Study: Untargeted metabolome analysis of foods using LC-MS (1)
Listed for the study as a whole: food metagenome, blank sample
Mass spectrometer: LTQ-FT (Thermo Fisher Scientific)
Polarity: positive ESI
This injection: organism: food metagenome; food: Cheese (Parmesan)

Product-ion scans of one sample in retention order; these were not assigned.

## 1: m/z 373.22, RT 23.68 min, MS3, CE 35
(226.1066 100)
(356.3177 43)
(276.1752 11)
(355.5161 10)
(259.1502 7)
(258.2904 3)
(198.1516 3)
(115.1033 3)
(364.7868 3)
(335.9625 3)
(280.3616 2)

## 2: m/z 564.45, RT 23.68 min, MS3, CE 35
(547.3821 100)
(546.4606 43)
(529.5340 24)
(436.3872 11)
(530.5420 5)
(437.4169 3)
(548.3278 3)
(520.4106 3)

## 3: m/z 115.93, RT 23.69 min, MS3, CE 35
(69.9430 100)

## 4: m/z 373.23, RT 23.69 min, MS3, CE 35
(226.1177 100)
(356.2911 26)
(355.4239 7)
(259.0791 4)
(209.1832 4)
(198.1377 2)
(276.4046 2)
(241.1647 2)

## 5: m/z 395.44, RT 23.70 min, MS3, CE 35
(386.9674 100)
(377.5521 31)
(381.3521 29)
(373.1529 25)
(378.2547 23)
(246.0732 15)
(338.6274 15)
(266.2369 14)
(226.1232 11)
(369.0573 8)
(378.9050 8)
(316.5547 6)
(310.1741 5)
(291.3569 5)
(339.8748 5)
(198.1849 4)
(373.7660 3)
(311.0355 3)
(227.1211 2)
(301.6994 2)
(352.1256 2)

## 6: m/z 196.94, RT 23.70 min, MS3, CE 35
(169.0135 100)
(125.9311 9)

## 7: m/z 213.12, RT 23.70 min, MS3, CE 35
(116.0648 100)
(69.8867 17)

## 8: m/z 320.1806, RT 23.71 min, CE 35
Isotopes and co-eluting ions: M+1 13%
(201.0134 100)
(302.2749 62)
(173.1105 11)

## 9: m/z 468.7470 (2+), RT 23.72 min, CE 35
(373.2402 100)
(395.4498 74)
(564.3986 72)
(460.2205 55)
(547.4239 28)
(386.7402 27)
(565.3763 26)
(671.3959 16)
(451.4504 15)
(460.9674 14)
(374.2455 13)
(266.1685 12)
(543.3063 12)
(394.2686 11)
(377.2442 10)
(789.4356 9)
(378.1864 9)
(672.3593 8)
(546.4885 8)
(548.3461 7)
(381.4118 7)
(226.1635 6)
(661.4540 6)
(452.4156 6)
(790.5837 6)
(387.3972 5)
(231.2074 5)
(436.4681 5)

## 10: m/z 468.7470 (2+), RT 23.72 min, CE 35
(373.2099 100)
(564.4171 94)
(460.1689 76)
(395.3017 63)
(547.5390 25)
(386.8363 25)
(565.4913 24)
(460.8335 24)
(396.0610 23)
(671.3729 21)
(374.1768 20)
(451.4735 19)
(394.3286 17)
(404.5263 9)
(546.4910 9)
(381.4006 9)
(231.1657 9)
(672.3436 9)
(266.2102 8)
(789.6641 8)
(356.3549 8)
(543.3453 7)
(548.4438 7)
(376.5197 7)
(661.4591 6)
(654.4559 6)
(377.4664 6)
(790.6642 6)

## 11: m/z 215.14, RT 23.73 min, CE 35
(115.9943 100)

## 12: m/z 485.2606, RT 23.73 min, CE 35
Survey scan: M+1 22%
(320.1246 100)
(467.8572 30)
(354.2458 23)
(389.6603 16)
(338.1667 13)
(369.1309 9)
(315.0530 6)
(475.2939 4)

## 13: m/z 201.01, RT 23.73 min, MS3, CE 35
(173.0575 100)

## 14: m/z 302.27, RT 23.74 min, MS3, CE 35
(217.1074 100)
(215.0901 56)
(284.1691 20)
(255.1735 13)
(272.2247 11)
(187.0712 7)
(237.0209 3)
(238.3477 3)
(225.2558 3)
(172.9698 3)
(266.1213 2)

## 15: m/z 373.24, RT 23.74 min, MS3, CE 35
(226.1202 100)
(356.3430 38)
(276.2870 9)
(259.0208 7)
(257.9114 6)
(198.1713 5)
(349.6877 4)
(330.3568 3)
(229.4855 3)
(338.1767 3)
(355.0594 3)
(364.1118 3)

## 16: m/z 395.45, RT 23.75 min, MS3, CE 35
(386.7849 100)
(381.2057 21)
(378.7019 21)
(338.7776 14)
(339.8530 12)
(377.4974 12)
(387.4995 11)
(360.2870 11)
(372.9828 10)
(310.5950 9)
(246.2512 7)
(266.5160 3)
(382.2948 3)

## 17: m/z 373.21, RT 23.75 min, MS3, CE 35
(226.0260 100)
(356.3645 41)
(355.7445 16)
(276.0124 11)
(335.8055 4)
(258.8972 4)
(330.3221 4)
(244.5726 2)

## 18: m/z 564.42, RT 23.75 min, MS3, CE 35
(547.4160 100)
(546.3941 71)
(529.2526 15)
(436.4869 13)
(299.1480 11)
(427.0727 3)
(468.6703 3)
(374.0621 3)
(377.0471 2)
(364.9401 2)
(548.8224 2)

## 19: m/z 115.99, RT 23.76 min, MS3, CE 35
(69.9000 100)

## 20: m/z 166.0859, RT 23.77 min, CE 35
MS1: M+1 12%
(119.9628 100)
(148.8995 8)

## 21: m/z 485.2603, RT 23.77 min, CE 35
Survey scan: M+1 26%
(320.1656 100)
(387.1906 38)
(369.3302 25)
(352.2111 22)
(467.4956 16)
(269.2282 16)
(167.1396 15)
(354.0457 14)
(451.2186 13)
(228.2113 12)
(441.3673 11)
(374.2515 10)
(356.3120 10)
(370.2695 8)
(173.0869 8)
(432.6917 7)
(253.0869 6)
(258.3025 6)

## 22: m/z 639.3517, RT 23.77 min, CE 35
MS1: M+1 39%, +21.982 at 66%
(320.1924 100)
(301.9325 13)
(364.3097 8)
(185.0826 8)

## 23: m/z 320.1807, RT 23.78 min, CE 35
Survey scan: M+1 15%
(202.0541 100)
(303.1953 88)
(200.9449 45)
(174.0344 7)
(312.7087 6)
(173.0306 6)
(263.0911 3)

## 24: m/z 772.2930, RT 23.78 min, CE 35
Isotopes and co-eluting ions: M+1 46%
(479.0497 100)
(753.8115 85)
(276.0151 61)
(754.4965 36)
(755.7929 31)
(659.3392 30)
(497.4597 26)
(496.5686 22)
(698.6848 21)
(701.3860 20)
(587.0409 10)
(689.5950 9)
(443.2832 7)
(542.8436 7)
(607.3361 7)
(718.9702 5)
(494.2289 5)

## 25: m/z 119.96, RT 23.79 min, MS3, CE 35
(102.9422 100)
(93.0051 66)

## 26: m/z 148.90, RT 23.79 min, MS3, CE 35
(130.9776 100)

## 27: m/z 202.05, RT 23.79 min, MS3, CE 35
(174.1061 100)
(173.1015 18)

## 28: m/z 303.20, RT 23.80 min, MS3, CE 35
(218.1656 100)
(217.0518 75)
(216.0954 65)
(285.3038 45)
(215.4107 31)
(238.2016 16)
(256.0674 13)
(226.1085 9)
(273.2879 9)
(188.1210 7)
(267.3538 7)
(187.0864 6)
(239.1732 5)
(258.4473 5)
(286.0909 5)
(224.9408 4)
(130.9222 3)
(200.7496 3)
(155.1763 3)
(103.0127 3)
(174.2718 2)

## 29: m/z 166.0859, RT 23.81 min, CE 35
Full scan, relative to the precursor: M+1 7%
(120.0206 100)
(148.9142 9)

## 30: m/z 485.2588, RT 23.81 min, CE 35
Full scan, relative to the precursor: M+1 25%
(320.1353 100)
(302.2573 45)
(370.1794 15)
(293.2755 9)
(201.0636 9)
(356.1517 5)
(396.9450 4)
(354.1370 4)

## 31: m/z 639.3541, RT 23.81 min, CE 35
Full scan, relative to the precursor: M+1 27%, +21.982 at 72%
(320.2442 100)
(302.2897 19)
(201.0471 17)
(473.5670 5)
(555.2531 3)
(516.0178 2)
(585.2825 2)

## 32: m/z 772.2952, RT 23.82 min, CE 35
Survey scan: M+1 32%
(754.1563 100)
(479.1136 53)
(497.1705 38)
(689.1945 28)
(754.8591 8)
(276.0394 8)
(664.1920 7)
(581.6446 6)

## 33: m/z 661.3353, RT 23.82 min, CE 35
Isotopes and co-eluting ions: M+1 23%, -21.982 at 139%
(342.1833 100)
(617.2901 5)
(455.9682 4)
(636.6943 4)
(268.1259 2)
(591.5499 2)

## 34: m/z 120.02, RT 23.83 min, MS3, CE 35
(102.8804 100)
(92.9587 26)

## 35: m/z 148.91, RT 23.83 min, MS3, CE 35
(130.9363 100)

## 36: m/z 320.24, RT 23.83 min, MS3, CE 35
(201.1666 100)
(302.2781 75)
(172.7689 34)
(313.1748 7)

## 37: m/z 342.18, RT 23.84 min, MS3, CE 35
(324.3167 100)
(141.9328 55)
(280.2341 50)
(195.2328 44)
(312.3245 29)
(222.8602 25)
(298.3603 16)
(241.1517 15)
(152.1475 6)
(206.0647 5)
(162.5131 2)
(276.3076 2)

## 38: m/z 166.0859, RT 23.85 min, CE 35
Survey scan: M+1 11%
(119.9542 100)
(148.9731 9)

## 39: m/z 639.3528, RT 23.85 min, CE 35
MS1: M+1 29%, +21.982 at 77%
(320.0636 100)
(302.2650 18)
(201.0130 15)
(474.0997 3)

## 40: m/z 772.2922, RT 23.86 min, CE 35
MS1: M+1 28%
(754.2784 100)
(479.0750 63)
(276.1850 22)
(659.6601 16)
(221.8224 15)
(655.7000 13)
(497.0626 13)
(496.4108 11)
(439.2809 9)
(668.0488 9)
(624.9725 7)
(641.5453 7)
(495.3686 7)
(745.0084 7)
(514.4415 5)
(606.7526 3)

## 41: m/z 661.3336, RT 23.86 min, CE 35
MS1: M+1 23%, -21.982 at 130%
(342.2206 100)
(617.4998 2)
(350.3706 2)

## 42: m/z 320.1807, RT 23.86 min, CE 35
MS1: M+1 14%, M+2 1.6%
(201.9630 100)
(303.2470 89)
(200.9843 49)
(312.8683 10)
(174.1181 7)
(172.9693 6)
(231.0529 2)

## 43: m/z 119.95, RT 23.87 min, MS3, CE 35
(92.9778 100)
(102.9628 49)
(91.0533 4)

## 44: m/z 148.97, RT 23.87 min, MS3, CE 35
(131.0403 100)

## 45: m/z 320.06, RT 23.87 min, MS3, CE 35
(201.0561 100)
(302.3084 58)
(173.1563 7)

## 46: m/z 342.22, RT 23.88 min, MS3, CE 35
(280.2526 100)
(324.2552 74)
(223.1630 62)
(141.9296 48)
(312.3046 29)
(298.2233 27)
(178.4531 21)
(195.1585 20)

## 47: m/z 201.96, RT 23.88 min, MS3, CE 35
(174.1226 100)
(173.1492 16)

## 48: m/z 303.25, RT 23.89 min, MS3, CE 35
(217.9921 100)
(217.0082 64)
(215.1387 37)
(216.1890 37)
(285.0893 35)
(273.0815 17)
(267.2677 12)
(187.2078 9)
(255.2585 8)
(268.2002 7)
(188.1298 6)
(256.2010 5)
(202.2373 4)
(238.2561 4)
(201.1155 4)
(286.1920 3)
(225.1711 3)
(244.0913 2)

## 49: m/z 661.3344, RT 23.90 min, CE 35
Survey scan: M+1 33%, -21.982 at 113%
(342.1903 100)
(559.7402 5)
(617.4481 5)
(618.4685 4)

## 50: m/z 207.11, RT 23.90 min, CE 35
(150.9294 100)
(178.8963 37)
(133.0094 20)
(189.1469 17)
(96.9642 13)
(148.1009 12)
(176.0998 7)

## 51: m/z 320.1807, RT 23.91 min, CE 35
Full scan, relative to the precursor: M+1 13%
(303.2769 100)
(202.0590 92)
(200.9341 50)
(312.7831 8)
(174.1491 6)
(173.1105 5)
